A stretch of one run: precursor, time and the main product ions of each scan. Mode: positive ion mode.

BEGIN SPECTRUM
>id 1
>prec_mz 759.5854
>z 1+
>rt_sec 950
(281.2251,219)
(504.1406,223)
(570.5795,267)
(572.0467,244)
(572.6611,913)
(573.5817,274)
(574.5444,937)
(701.1918,457)
(741.6718,410)
(759.5863,1000)
END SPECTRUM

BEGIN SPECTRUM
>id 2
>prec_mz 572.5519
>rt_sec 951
(135.0250,140)
(225.1770,535)
(226.1955,371)
(254.3039,219)
(255.2947,219)
(272.2963,958)
(273.2925,1000)
(328.3388,108)
(329.3346,162)
(497.5124,217)
END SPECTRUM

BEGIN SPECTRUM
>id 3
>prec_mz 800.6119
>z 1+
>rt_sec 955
(231.0616,873)
(511.1713,340)
(570.5549,1000)
(646.5111,219)
(712.5859,499)
(713.5120,355)
(744.7584,148)
(765.4890,150)
(781.6675,176)
(782.7574,248)
END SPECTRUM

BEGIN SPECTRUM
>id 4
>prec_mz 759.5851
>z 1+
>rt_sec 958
(281.0329,355)
(388.2610,240)
(504.2113,169)
(570.5123,1000)
(572.4421,197)
(574.8204,289)
(700.1264,223)
(701.1147,359)
(740.5882,200)
(741.6148,497)
END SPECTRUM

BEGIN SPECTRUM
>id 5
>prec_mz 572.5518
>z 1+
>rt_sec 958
(225.1280,499)
(226.1213,365)
(254.2145,222)
(255.2179,215)
(272.2027,940)
(273.2154,1000)
(274.2333,132)
(328.2259,126)
(329.2393,166)
(497.3974,210)
END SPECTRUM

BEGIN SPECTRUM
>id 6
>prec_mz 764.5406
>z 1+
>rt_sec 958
(176.9016,18)
(194.9109,988)
(448.3337,19)
(475.2419,17)
(522.2444,44)
(569.6736,45)
(570.4764,783)
(591.5461,43)
(592.4538,1000)
(610.4808,89)
END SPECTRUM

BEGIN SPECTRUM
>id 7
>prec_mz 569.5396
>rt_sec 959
(121.0880,39)
(122.9744,62)
(135.0296,99)
(137.0793,47)
(149.0601,53)
(225.1746,390)
(254.2809,206)
(272.3167,1000)
(328.3703,137)
(496.5784,147)
END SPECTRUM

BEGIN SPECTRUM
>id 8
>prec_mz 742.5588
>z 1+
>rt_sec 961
(515.1025,49)
(525.1976,110)
(563.6231,47)
(570.5755,1000)
(684.2880,53)
(697.7046,94)
(704.7144,66)
(707.5761,174)
(724.5206,385)
(725.4861,146)
END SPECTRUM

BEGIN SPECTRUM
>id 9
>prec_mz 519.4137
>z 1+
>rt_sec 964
(419.2972,135)
(431.4887,202)
(443.3669,124)
(445.2564,129)
(459.1920,254)
(461.2744,208)
(463.3496,128)
(492.4491,128)
(501.3086,1000)
(502.0488,123)
END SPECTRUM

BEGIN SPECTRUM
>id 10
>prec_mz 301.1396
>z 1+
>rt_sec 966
(138.0229,22)
(150.1523,17)
(153.1259,16)
(177.0960,62)
(240.1919,1000)
(245.0683,58)
(259.7200,59)
(282.1551,20)
(283.1467,98)
(284.2570,48)
END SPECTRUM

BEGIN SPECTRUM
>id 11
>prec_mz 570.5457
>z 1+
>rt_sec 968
(123.0713,49)
(134.9783,104)
(149.0849,71)
(207.2376,66)
(225.1390,434)
(254.2215,249)
(271.2259,88)
(272.2599,1000)
(328.2704,151)
(496.5811,87)
END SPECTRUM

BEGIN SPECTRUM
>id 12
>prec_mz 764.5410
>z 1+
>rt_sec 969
(176.8512,19)
(194.9247,1000)
(448.2665,26)
(493.1711,16)
(522.2704,42)
(570.4777,895)
(592.4807,959)
(610.4762,98)
(746.4373,27)
END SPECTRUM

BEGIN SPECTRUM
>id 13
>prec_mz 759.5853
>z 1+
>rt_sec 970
(281.1345,299)
(282.0257,246)
(504.1476,295)
(576.6365,257)
(671.4647,242)
(674.0105,300)
(674.9907,232)
(699.3491,263)
(701.3825,330)
(741.5510,1000)
END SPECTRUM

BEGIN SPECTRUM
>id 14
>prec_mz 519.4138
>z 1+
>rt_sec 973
(393.8568,94)
(415.2256,105)
(417.3674,77)
(435.1055,93)
(445.3264,83)
(458.7716,94)
(461.2891,72)
(485.3374,80)
(501.4956,1000)
(502.3810,97)
END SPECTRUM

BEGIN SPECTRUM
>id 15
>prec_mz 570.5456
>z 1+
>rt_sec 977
(123.0068,59)
(134.9610,112)
(149.0932,84)
(225.1156,537)
(254.2281,288)
(271.3393,82)
(272.2457,1000)
(328.2860,127)
(496.4838,123)
(553.3348,130)
END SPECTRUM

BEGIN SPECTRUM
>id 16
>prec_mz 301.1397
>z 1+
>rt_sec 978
(136.8519,23)
(180.8364,35)
(201.2059,39)
(240.2972,1000)
(241.2580,58)
(245.1667,49)
(255.3099,89)
(265.2152,27)
(283.3494,144)
(284.3490,36)
END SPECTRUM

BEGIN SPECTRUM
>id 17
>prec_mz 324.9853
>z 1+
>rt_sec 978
(137.1338,90)
(179.0973,94)
(237.2352,143)
(265.1326,181)
(267.1660,188)
(279.1386,140)
(283.3070,127)
(289.3119,142)
(306.3830,445)
(307.3313,1000)
END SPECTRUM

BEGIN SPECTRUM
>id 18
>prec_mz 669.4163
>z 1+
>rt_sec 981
(221.0424,28)
(557.4622,68)
(571.5353,40)
(609.5256,40)
(611.3214,1000)
(612.0245,43)
(613.2736,212)
(644.6047,57)
(651.5457,76)
(652.5117,56)
END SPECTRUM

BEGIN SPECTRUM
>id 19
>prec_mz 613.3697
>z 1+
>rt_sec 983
(443.1769,15)
(444.1806,72)
(445.1835,83)
(499.2387,52)
(500.2429,459)
(501.2458,1000)
(556.3049,52)
(557.3085,310)
(613.3727,21)
END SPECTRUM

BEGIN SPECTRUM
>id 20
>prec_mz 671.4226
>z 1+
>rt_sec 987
(541.2125,60)
(556.2094,63)
(586.1544,55)
(611.5499,264)
(612.3542,1000)
(613.4775,301)
(615.2335,64)
(652.7932,151)
(653.5237,127)
(654.5934,57)
END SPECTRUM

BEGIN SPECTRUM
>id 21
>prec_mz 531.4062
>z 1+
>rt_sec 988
(111.0607,76)
(122.9153,17)
(125.0195,22)
(167.0784,36)
(185.0862,33)
(273.1124,351)
(291.0846,273)
(345.1397,1000)
(363.0853,15)
(513.2813,355)
END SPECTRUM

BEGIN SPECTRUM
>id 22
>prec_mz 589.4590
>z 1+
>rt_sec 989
(459.2208,17)
(501.4193,28)
(504.1350,27)
(529.4000,46)
(530.7310,66)
(531.4389,1000)
(553.7308,17)
(570.5573,31)
(571.5554,127)
(572.3148,15)
END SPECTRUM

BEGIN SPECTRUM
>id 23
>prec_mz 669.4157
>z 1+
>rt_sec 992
(369.1252,99)
(391.0374,100)
(396.9676,85)
(571.3816,88)
(584.0159,233)
(611.2827,508)
(613.2549,602)
(624.2925,172)
(650.3887,102)
(669.4079,1000)
END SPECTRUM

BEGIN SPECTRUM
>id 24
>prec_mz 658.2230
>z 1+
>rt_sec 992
(163.0605,68)
(165.0570,19)
(181.0705,12)
(237.0793,1000)
(238.0797,277)
(239.0757,406)
(311.0978,51)
(312.0983,21)
(313.0956,40)
END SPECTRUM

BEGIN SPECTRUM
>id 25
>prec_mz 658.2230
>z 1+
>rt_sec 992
(237.0347,110)
(238.0635,44)
(239.0783,55)
(311.1317,16)
(313.1879,20)
(371.1119,11)
(447.0790,15)
(607.1620,17)
(608.5176,137)
(609.1335,1000)
END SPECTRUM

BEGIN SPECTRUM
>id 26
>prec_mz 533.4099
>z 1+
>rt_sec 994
(273.1341,161)
(274.1730,205)
(275.1581,285)
(292.1577,160)
(293.1562,221)
(345.1835,264)
(346.1804,555)
(347.1635,1000)
(514.3953,191)
(515.3461,615)
END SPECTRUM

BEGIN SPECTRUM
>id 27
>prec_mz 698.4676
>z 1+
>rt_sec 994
(349.2960,71)
(611.3829,1000)
(612.4745,66)
(639.5565,146)
(651.2435,70)
(655.1839,77)
(679.6088,86)
(680.6122,630)
(681.5138,231)
(689.1929,99)
END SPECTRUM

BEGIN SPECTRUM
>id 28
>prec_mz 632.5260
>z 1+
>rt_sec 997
(102.1273,1000)
(160.9585,26)
(229.0761,16)
(329.1449,141)
(351.1856,16)
(401.1661,271)
(402.1727,21)
(404.3264,16)
(509.7193,17)
(618.5752,15)
END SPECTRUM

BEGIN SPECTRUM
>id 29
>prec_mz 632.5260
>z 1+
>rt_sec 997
(329.1823,444)
(392.1851,460)
(393.1122,177)
(401.2057,1000)
(531.4376,639)
(569.2668,194)
(572.7524,177)
(613.6009,165)
(614.5275,497)
(615.4432,160)
END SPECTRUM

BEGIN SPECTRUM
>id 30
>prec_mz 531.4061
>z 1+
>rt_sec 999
(97.0901,14)
(111.0065,74)
(122.8999,16)
(125.0228,31)
(167.1534,30)
(185.1706,37)
(273.1039,356)
(291.1054,277)
(345.1284,1000)
(513.2720,407)
END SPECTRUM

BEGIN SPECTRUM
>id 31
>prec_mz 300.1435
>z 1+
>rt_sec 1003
(168.1396,403)
(182.1358,232)
(205.0735,209)
(236.9840,181)
(240.1575,172)
(258.1031,225)
(264.0447,191)
(265.0956,281)
(282.2273,1000)
(283.1598,832)
END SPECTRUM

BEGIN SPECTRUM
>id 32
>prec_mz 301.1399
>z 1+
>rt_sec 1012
(155.0433,52)
(159.0207,49)
(170.9509,65)
(197.1142,59)
(240.2238,1000)
(241.1602,159)
(255.1656,79)
(269.0239,64)
(283.2953,196)
(284.2588,81)
END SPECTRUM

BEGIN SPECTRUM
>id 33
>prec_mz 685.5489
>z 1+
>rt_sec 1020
(426.3394,17)
(570.5004,1000)
(667.4802,81)
(668.4293,274)
END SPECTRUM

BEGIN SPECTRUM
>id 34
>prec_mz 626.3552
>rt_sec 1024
(102.9845,283)
(122.9566,31)
(180.9619,130)
(226.9500,1000)
(254.9451,51)
(272.9563,55)
(283.2632,49)
(300.8355,29)
(339.0746,32)
(570.3202,23)
END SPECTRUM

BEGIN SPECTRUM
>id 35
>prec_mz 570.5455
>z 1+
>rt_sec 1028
(123.0510,67)
(134.9965,119)
(137.0978,69)
(149.0928,76)
(225.1283,490)
(254.1982,277)
(272.2249,1000)
(328.2721,161)
(496.5103,87)
(553.3457,157)
END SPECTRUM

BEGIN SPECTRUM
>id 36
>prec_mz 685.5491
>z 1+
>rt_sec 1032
(570.4858,1000)
(591.3247,16)
(627.5759,12)
(667.4103,117)
(668.4455,259)
(685.5555,265)
END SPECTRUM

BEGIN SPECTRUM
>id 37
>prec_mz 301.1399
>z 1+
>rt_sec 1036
(206.9408,26)
(213.1594,19)
(231.0256,62)
(240.2081,476)
(241.0041,52)
(245.0769,55)
(255.1989,35)
(283.2043,61)
(284.2492,40)
(301.1372,1000)
END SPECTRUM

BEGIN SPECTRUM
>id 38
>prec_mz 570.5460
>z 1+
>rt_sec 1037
(134.9992,110)
(149.0228,85)
(225.1102,508)
(254.2068,289)
(271.3156,90)
(272.2207,1000)
(328.2625,178)
(371.2911,84)
(496.4357,119)
(553.3627,282)
END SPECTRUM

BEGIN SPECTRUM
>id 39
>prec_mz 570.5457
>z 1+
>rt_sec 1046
(134.9779,115)
(207.1331,63)
(225.1364,491)
(254.2445,294)
(271.2377,68)
(272.2794,1000)
(328.2812,168)
(371.1659,129)
(496.4944,134)
(553.3674,406)
END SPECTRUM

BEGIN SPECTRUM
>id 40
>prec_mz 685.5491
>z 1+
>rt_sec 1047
(426.3146,29)
(430.0450,30)
(570.4510,1000)
(599.9066,28)
(601.0175,31)
(625.2946,32)
(627.5016,22)
(649.5909,17)
(667.5274,192)
(668.4198,338)
END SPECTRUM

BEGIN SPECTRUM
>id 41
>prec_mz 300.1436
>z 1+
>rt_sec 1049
(120.1494,176)
(121.9008,224)
(168.0479,190)
(200.1028,214)
(240.1440,470)
(245.0654,370)
(254.2106,349)
(280.2272,212)
(282.2217,1000)
(283.1845,779)
END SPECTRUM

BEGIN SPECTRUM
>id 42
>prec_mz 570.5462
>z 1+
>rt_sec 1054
(135.0451,128)
(225.1222,461)
(239.1202,134)
(254.2751,256)
(272.2840,1000)
(328.2999,147)
(371.2533,213)
(496.5135,151)
(552.4173,119)
(553.3853,465)
END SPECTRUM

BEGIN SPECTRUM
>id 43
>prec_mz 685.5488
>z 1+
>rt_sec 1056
(327.3301,33)
(429.0258,31)
(431.0406,29)
(570.4687,1000)
(600.0220,50)
(600.9641,32)
(625.2982,42)
(666.4807,40)
(667.4467,229)
(668.3953,461)
END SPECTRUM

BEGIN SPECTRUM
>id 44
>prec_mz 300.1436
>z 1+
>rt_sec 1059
(144.0598,114)
(152.9389,107)
(223.2622,120)
(223.9672,102)
(244.9807,191)
(269.2374,103)
(272.2422,128)
(282.1602,1000)
(283.0774,486)
(286.3425,121)
END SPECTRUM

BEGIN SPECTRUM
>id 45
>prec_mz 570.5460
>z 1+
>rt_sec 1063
(123.0488,93)
(135.1264,137)
(225.1119,463)
(254.2552,254)
(272.2576,1000)
(328.3174,175)
(371.2371,202)
(496.4919,170)
(552.3584,126)
(553.3422,547)
END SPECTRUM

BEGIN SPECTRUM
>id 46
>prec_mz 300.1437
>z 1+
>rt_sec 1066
(112.1012,53)
(164.9435,53)
(168.8353,54)
(214.8068,54)
(240.0054,165)
(254.1283,58)
(265.1896,119)
(282.2206,166)
(283.1282,630)
(300.1437,1000)
END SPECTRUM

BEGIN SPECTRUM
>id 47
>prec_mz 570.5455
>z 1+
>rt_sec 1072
(135.0448,156)
(225.1218,611)
(254.2436,252)
(272.2173,1000)
(328.2820,190)
(371.1943,225)
(496.4682,143)
(510.4913,83)
(552.3904,128)
(553.3483,776)
END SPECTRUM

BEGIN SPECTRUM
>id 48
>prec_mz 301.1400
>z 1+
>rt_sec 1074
(122.8557,30)
(132.9780,30)
(240.2436,1000)
(241.1192,54)
(243.1777,45)
(245.0376,178)
(253.1541,41)
(259.0046,59)
(283.1497,239)
(284.2434,28)
END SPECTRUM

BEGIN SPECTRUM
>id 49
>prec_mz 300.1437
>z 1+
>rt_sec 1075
(168.0318,100)
(182.9905,103)
(197.8856,130)
(212.1753,96)
(240.2000,263)
(258.9660,99)
(264.1492,109)
(265.1952,131)
(282.2158,631)
(283.1324,1000)
END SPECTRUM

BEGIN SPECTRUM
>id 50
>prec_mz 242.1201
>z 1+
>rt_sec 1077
(98.0530,131)
(128.0403,137)
(164.9662,152)
(182.0912,1000)
(183.0468,127)
(200.1020,175)
(201.0145,128)
(206.2610,285)
(224.2584,907)
(225.1078,294)
END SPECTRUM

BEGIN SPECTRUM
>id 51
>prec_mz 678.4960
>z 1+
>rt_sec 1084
(535.4615,110)
(536.5452,185)
(537.4370,1000)
(661.4375,27)
END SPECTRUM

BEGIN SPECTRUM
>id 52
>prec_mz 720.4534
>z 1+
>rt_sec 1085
(167.8708,143)
(385.0637,433)
(428.1934,150)
(429.2203,236)
(450.1187,1000)
(451.1199,188)
(494.1796,376)
(677.3184,347)
(678.4003,123)
(702.6074,72)
END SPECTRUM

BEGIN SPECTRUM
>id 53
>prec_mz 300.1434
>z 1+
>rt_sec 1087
(163.8470,187)
(168.1808,164)
(209.1432,136)
(210.1698,151)
(258.1626,220)
(259.0306,300)
(265.1725,143)
(266.1879,200)
(282.0536,499)
(283.0035,1000)
END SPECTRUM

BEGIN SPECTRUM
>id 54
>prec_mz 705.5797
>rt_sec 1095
(124.9995,26)
(184.0730,1000)
(185.0767,269)
(186.0774,110)
END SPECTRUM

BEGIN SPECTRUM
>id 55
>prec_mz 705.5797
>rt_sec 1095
(183.9955,1000)
(184.9954,356)
(185.9834,146)
(686.6791,22)
(687.6108,172)
END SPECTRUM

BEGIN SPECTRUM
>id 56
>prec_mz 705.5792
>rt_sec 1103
(124.9995,22)
(184.0731,1000)
(185.0767,286)
(186.0774,137)
END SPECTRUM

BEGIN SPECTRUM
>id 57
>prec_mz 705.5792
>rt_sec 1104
(183.9446,1000)
(184.9655,335)
(185.9772,147)
(686.5593,24)
(687.4871,162)
END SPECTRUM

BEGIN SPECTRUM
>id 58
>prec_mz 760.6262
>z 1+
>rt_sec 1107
(146.9819,162)
(537.5710,29)
(555.5819,27)
(577.5624,1000)
(578.5663,324)
(579.5702,23)
(701.5562,534)
(702.5594,184)
(703.5632,15)
(760.6296,47)
END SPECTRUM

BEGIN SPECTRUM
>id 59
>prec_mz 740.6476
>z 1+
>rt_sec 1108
(184.0626,1000)
(184.9808,214)
(185.9954,39)
(710.8066,24)
(721.6333,150)
(722.6385,83)
END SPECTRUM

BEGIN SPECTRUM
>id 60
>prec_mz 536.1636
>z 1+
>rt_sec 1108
(147.0656,159)
(149.0448,438)
(221.0842,132)
(223.0637,108)
(281.0510,1000)
(299.0615,614)
(326.9656,126)
(341.0175,167)
(344.9763,151)
(415.0366,517)
END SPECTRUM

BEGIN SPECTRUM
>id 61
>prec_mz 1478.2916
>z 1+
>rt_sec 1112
(721.5130,34)
(737.6212,27)
(738.5590,582)
(739.5651,1000)
(740.5388,498)
(753.5546,45)
(920.9518,35)
(921.6731,246)
(922.5684,609)
(923.5753,470)
END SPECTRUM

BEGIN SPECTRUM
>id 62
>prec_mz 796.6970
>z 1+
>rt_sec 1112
(113.9471,183)
(156.0907,177)
(184.0727,1000)
(227.1430,163)
(340.4076,176)
(447.3449,196)
(449.0179,172)
(558.3403,214)
(648.7244,155)
(691.5457,163)
END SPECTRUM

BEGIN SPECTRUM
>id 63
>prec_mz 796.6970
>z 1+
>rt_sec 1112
(558.2432,471)
(613.4982,607)
(616.5891,227)
(672.4934,267)
(737.4590,632)
(738.5826,1000)
(761.6086,283)
(766.7434,317)
(777.9173,304)
(778.8887,379)
END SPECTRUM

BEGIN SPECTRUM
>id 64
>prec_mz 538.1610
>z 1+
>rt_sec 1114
(147.0654,305)
(149.0446,932)
(151.0413,242)
(281.0510,945)
(282.0514,407)
(283.0482,1000)
(299.0613,594)
(300.0618,260)
(301.0586,752)
(417.0341,832)
END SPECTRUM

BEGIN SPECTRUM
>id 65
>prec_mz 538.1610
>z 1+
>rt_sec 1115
(281.0674,56)
(282.0865,51)
(283.0661,103)
(299.1886,15)
(300.2121,24)
(301.0251,21)
(503.8526,18)
(505.0565,365)
(520.0742,57)
(521.1131,1000)
END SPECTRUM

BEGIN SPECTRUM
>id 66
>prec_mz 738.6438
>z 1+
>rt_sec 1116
(184.0198,1000)
(184.9927,138)
(720.7106,17)
(721.6167,129)
END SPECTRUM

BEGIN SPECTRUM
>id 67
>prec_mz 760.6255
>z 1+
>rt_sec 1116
(146.9817,102)
(184.0731,16)
(537.5704,23)
(555.5806,25)
(576.5565,16)
(577.5620,1000)
(701.5551,513)
(760.6289,44)
END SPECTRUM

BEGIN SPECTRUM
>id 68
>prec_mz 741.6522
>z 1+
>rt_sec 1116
(104.1067,11)
(124.9996,38)
(184.0730,1000)
(185.0766,364)
(186.0775,274)
(187.0808,34)
END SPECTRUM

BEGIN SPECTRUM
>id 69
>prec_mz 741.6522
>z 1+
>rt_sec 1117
(184.0314,1000)
(185.0334,378)
(185.9965,304)
(187.0358,41)
(711.2708,21)
(721.5978,12)
(722.7540,19)
(723.6148,191)
(741.6556,10)
END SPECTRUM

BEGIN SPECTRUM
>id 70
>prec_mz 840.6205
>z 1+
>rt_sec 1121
(146.9817,851)
(184.0733,425)
(480.2939,422)
(538.5807,536)
(572.4752,664)
(655.5652,528)
(688.5179,371)
(696.4575,399)
(718.5207,806)
(781.5234,1000)
END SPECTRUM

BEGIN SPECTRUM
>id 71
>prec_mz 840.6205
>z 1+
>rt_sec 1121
(526.4195,54)
(655.5704,663)
(718.5052,66)
(755.5294,388)
(780.7229,75)
(781.5048,333)
(782.4682,1000)
(783.1340,44)
(805.3737,45)
(822.4827,72)
END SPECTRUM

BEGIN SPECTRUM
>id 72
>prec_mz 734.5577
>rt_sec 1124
(184.0209,1000)
(185.0198,289)
(186.0950,106)
(674.4741,15)
(685.1547,16)
(715.6400,10)
(716.6466,23)
END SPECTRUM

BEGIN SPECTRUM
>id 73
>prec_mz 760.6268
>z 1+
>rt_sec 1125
(146.9817,96)
(184.0731,180)
(185.0767,38)
(186.0777,13)
(537.5703,22)
(555.5803,24)
(576.5579,14)
(577.5617,1000)
(701.5549,531)
(760.6293,48)
END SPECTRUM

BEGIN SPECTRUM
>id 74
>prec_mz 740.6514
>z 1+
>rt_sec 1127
(184.0401,1000)
(185.0177,274)
(186.0347,108)
(663.5599,12)
(681.5195,15)
(722.6140,209)
(723.4439,24)
END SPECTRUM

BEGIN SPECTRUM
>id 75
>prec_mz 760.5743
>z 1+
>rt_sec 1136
(124.9997,35)
(146.9817,11)
(184.0732,1000)
(185.0767,243)
(186.0775,92)
(577.5623,102)
(701.5555,56)
END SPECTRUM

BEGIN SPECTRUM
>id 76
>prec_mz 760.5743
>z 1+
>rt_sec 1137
(183.9797,1000)
(184.9896,257)
(185.9938,79)
(577.5030,32)
(701.4282,753)
END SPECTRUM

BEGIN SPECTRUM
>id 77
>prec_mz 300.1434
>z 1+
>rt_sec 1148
(111.0872,129)
(153.0783,207)
(163.2059,150)
(185.1695,115)
(194.1427,242)
(240.1976,249)
(242.2919,134)
(243.1791,138)
(244.1475,134)
(283.2555,1000)
END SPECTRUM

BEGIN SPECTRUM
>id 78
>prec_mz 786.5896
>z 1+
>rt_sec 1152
(183.9625,1000)
(184.9692,249)
(185.9745,64)
(645.5509,15)
(726.6560,19)
(727.6400,21)
(728.5364,25)
(743.1489,15)
(767.8386,17)
(768.7915,26)
END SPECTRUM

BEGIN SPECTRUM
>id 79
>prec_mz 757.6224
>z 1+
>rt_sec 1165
(184.0072,1000)
(185.0289,553)
(186.0074,684)
(186.9945,168)
(188.0764,26)
(466.3161,12)
(484.3881,10)
(532.3593,13)
END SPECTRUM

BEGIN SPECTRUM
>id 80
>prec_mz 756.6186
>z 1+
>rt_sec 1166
(124.9996,29)
(184.0731,1000)
(185.0767,357)
(186.0775,277)
(187.0811,38)
(756.6274,13)
END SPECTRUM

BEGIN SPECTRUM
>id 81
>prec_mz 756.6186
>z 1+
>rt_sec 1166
(184.0302,1000)
(185.0082,371)
(185.9934,248)
(187.0248,34)
END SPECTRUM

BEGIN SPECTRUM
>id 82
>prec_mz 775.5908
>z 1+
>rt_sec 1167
(146.9816,1000)
(225.2209,22)
(272.2961,24)
(474.2966,59)
(569.5411,27)
(570.5471,514)
(591.5226,43)
(592.5284,844)
(716.5211,324)
(775.5949,141)
END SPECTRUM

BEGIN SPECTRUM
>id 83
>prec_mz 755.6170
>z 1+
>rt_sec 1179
(124.9996,32)
(184.0730,1000)
(185.0766,245)
(186.0774,101)
END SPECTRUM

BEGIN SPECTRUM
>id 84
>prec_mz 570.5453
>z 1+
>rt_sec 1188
(123.1051,52)
(135.1023,83)
(137.0883,53)
(207.1992,50)
(225.1007,421)
(254.2528,194)
(271.2455,56)
(272.2332,1000)
(328.2526,153)
(496.4681,134)
END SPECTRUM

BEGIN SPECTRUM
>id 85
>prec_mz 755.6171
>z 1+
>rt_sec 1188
(124.9996,30)
(167.9795,17)
(184.0730,1000)
(185.0766,237)
(186.0774,95)
(401.2069,10)
(448.2814,17)
(513.3043,19)
(712.4863,13)
END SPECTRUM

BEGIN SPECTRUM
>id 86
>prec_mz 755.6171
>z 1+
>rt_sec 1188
(183.9798,1000)
(184.9913,212)
(185.9718,69)
(401.1204,12)
(448.1902,44)
(466.1589,25)
(483.3012,12)
(512.3690,11)
(513.2286,112)
(712.4232,27)
END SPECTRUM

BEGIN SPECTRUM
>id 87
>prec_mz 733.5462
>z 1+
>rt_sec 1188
(120.9659,495)
(145.9976,46)
(164.0081,945)
(401.2058,43)
(448.2811,80)
(570.5468,1000)
(592.5281,997)
(610.5386,41)
(690.5050,274)
(733.5486,81)
END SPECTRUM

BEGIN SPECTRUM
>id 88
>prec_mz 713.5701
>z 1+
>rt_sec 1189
(570.5528,114)
(571.5330,215)
(572.4464,1000)
END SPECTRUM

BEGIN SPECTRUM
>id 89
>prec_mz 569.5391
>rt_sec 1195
(123.0216,65)
(135.0148,119)
(137.1052,60)
(149.0444,73)
(225.1202,501)
(254.2388,236)
(271.2901,159)
(272.2252,1000)
(328.2646,152)
(496.4746,141)
END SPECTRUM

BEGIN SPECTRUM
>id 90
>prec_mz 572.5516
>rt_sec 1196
(225.1098,397)
(226.1110,311)
(254.2260,193)
(255.1756,175)
(272.2254,833)
(273.1941,1000)
(329.2453,214)
(497.4537,208)
(555.3219,191)
(563.3623,250)
END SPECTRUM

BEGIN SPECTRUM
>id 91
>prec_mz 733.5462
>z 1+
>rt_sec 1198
(120.9660,484)
(145.9976,40)
(164.0081,956)
(401.2055,41)
(448.2815,79)
(570.5469,955)
(592.5282,1000)
(610.5391,39)
(690.5052,263)
(733.5511,72)
END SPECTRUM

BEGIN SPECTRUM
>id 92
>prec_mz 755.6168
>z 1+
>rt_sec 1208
(124.9996,27)
(167.9794,45)
(184.0730,1000)
(185.0766,240)
(185.9902,25)
(186.0775,113)
(401.2053,24)
(448.2809,49)
(513.3051,59)
(712.4839,42)
END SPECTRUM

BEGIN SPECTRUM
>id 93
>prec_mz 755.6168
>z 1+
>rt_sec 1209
(184.0029,1000)
(185.0040,263)
(186.0330,86)
(237.0581,28)
(513.3214,51)
(614.5170,55)
(657.5842,21)
(695.5418,23)
(696.5559,30)
(737.4798,22)
END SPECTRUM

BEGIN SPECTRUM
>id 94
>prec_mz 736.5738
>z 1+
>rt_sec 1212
(124.9996,29)
(184.0731,1000)
(185.0767,256)
(186.0775,102)
END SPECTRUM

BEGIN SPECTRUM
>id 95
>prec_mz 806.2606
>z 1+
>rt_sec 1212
(163.0601,33)
(207.0674,19)
(223.0638,30)
(237.0790,1000)
(238.0795,270)
(239.0754,262)
(311.0975,57)
(312.0970,22)
(313.0954,22)
(623.5005,22)
END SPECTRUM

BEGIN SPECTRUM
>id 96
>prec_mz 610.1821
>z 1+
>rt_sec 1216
(149.0448,147)
(221.0843,324)
(239.0950,84)
(266.9988,116)
(281.0511,210)
(285.0096,196)
(299.0615,130)
(355.0697,1000)
(400.9843,169)
(415.0367,104)
END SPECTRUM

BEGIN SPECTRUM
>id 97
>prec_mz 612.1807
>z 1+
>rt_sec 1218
(149.0445,188)
(221.0839,384)
(223.0804,142)
(281.0506,183)
(283.0478,148)
(285.0094,195)
(355.0693,663)
(356.0698,404)
(357.0669,1000)
(402.9817,198)
END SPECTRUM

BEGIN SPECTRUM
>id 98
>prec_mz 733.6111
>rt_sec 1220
(124.9998,19)
(184.0728,1000)
(185.0764,240)
(186.0771,109)
END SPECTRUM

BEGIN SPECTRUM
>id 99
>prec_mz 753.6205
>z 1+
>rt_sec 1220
(124.9997,33)
(146.9817,95)
(184.0731,1000)
(185.0766,21)
(530.5288,19)
(548.5399,16)
(570.5219,603)
(571.5244,116)
(694.5142,219)
(695.5185,46)
END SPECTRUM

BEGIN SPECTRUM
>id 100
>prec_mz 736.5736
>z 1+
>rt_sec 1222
(124.9996,33)
(184.0730,1000)
(185.0767,255)
(186.0774,102)
END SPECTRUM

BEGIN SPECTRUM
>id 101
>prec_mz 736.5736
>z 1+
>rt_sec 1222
(183.9848,1000)
(184.9991,278)
(186.0065,107)
(677.6624,13)
END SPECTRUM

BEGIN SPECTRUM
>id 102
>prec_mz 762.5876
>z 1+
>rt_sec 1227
(183.9972,1000)
(185.0088,315)
(186.0071,112)
(498.3121,10)
END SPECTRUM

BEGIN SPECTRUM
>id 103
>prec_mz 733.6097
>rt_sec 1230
(124.9996,17)
(184.0731,1000)
(185.0767,268)
(186.0775,113)
END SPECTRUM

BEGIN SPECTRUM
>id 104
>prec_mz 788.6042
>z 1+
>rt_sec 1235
(183.9755,1000)
(184.9492,208)
(186.0583,55)
(367.1008,14)
(503.1883,13)
(504.2599,17)
(522.3887,14)
(523.2714,18)
(728.3938,14)
(729.5349,117)
END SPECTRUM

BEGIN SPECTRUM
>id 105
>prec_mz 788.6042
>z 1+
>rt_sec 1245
(124.9996,28)
(184.0731,1000)
(185.0767,223)
(186.0776,85)
END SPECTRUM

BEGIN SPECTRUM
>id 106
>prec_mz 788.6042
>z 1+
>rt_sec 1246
(183.9710,1000)
(184.9764,207)
(185.9679,68)
(727.8797,11)
(728.5632,27)
(729.4393,50)
(745.5230,12)
(769.6912,20)
(770.7107,37)
(771.5660,18)
END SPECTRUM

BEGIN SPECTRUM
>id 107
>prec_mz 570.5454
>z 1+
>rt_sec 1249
(135.0414,107)
(225.0735,427)
(254.1794,195)
(272.2006,1000)
(328.2040,151)
(371.1211,80)
(496.4584,121)
(552.3455,73)
(553.3607,246)
(554.2720,73)
END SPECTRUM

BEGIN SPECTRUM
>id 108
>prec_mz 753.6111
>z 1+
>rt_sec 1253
(183.9720,1000)
(184.8187,17)
(482.1974,11)
(511.3692,12)
(570.4676,15)
(612.5126,12)
(694.4068,283)
(735.4965,15)
END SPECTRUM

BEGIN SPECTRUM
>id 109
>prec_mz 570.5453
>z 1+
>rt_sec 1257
(134.9711,94)
(225.0935,468)
(254.2028,226)
(271.3021,79)
(272.1961,1000)
(328.2621,177)
(371.1400,63)
(496.4806,172)
(552.3719,92)
(553.3159,202)
END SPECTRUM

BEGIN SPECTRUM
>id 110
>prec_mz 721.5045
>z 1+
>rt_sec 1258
(184.0391,1000)
(184.9657,76)
(264.2048,50)
(537.5610,226)
(538.5840,172)
(551.5764,43)
(596.6302,25)
(661.5324,974)
(662.6484,502)
(703.5649,38)
END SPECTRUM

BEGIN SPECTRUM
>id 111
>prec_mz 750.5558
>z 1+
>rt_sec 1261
(364.2751,249)
(387.2190,201)
(496.3718,109)
(607.3942,69)
(625.5005,463)
(626.4374,562)
(663.3329,1000)
(664.3354,91)
(707.5325,70)
(732.5488,185)
END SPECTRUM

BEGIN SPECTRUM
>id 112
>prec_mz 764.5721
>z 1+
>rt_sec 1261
(184.0100,441)
(186.0030,228)
(343.1112,243)
(459.2460,222)
(479.0457,678)
(623.4992,1000)
(728.5319,212)
(745.3986,187)
(746.4421,952)
(747.5750,294)
END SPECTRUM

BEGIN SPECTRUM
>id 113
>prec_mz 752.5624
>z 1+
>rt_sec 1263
(184.1027,167)
(198.1388,122)
(363.3690,257)
(364.2485,1000)
(389.3390,400)
(390.2954,613)
(611.4695,978)
(664.4634,142)
(665.5165,266)
(734.6247,238)
END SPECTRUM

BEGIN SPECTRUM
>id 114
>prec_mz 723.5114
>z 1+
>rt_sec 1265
(599.5461,252)
(608.3964,57)
(625.4583,63)
(662.6182,53)
(663.4566,499)
(664.3789,1000)
(687.5916,78)
(704.5621,49)
(705.4572,131)
(706.4714,170)
END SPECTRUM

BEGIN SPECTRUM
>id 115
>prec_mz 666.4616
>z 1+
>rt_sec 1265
(441.2104,130)
(442.2097,93)
(496.2683,318)
(497.2715,978)
(498.2746,956)
(552.3327,104)
(553.3350,622)
(554.3376,1000)
(609.3950,94)
(610.4006,433)
END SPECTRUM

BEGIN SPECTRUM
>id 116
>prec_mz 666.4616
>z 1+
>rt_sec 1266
(552.3218,19)
(553.2864,89)
(554.2745,142)
(608.5038,32)
(609.4082,326)
(610.3146,1000)
(610.9553,28)
END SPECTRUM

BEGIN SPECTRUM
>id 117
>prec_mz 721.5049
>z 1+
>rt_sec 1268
(184.0432,447)
(239.0860,239)
(343.2461,211)
(592.9451,231)
(647.5197,209)
(661.6740,921)
(662.5696,265)
(687.9672,250)
(703.5863,215)
(721.4952,1000)
END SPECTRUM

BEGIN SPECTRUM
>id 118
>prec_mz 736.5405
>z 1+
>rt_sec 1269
(184.0730,274)
(185.0768,75)
(186.0778,35)
(250.2526,105)
(262.2527,1000)
(280.2631,93)
(312.3248,22)
(556.5458,24)
(558.5601,35)
(574.5542,25)
END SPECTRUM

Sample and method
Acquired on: LTQ Velos ETD
Method: lipidomics LC-MS/MS positive mode
Run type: pooled QC
Study: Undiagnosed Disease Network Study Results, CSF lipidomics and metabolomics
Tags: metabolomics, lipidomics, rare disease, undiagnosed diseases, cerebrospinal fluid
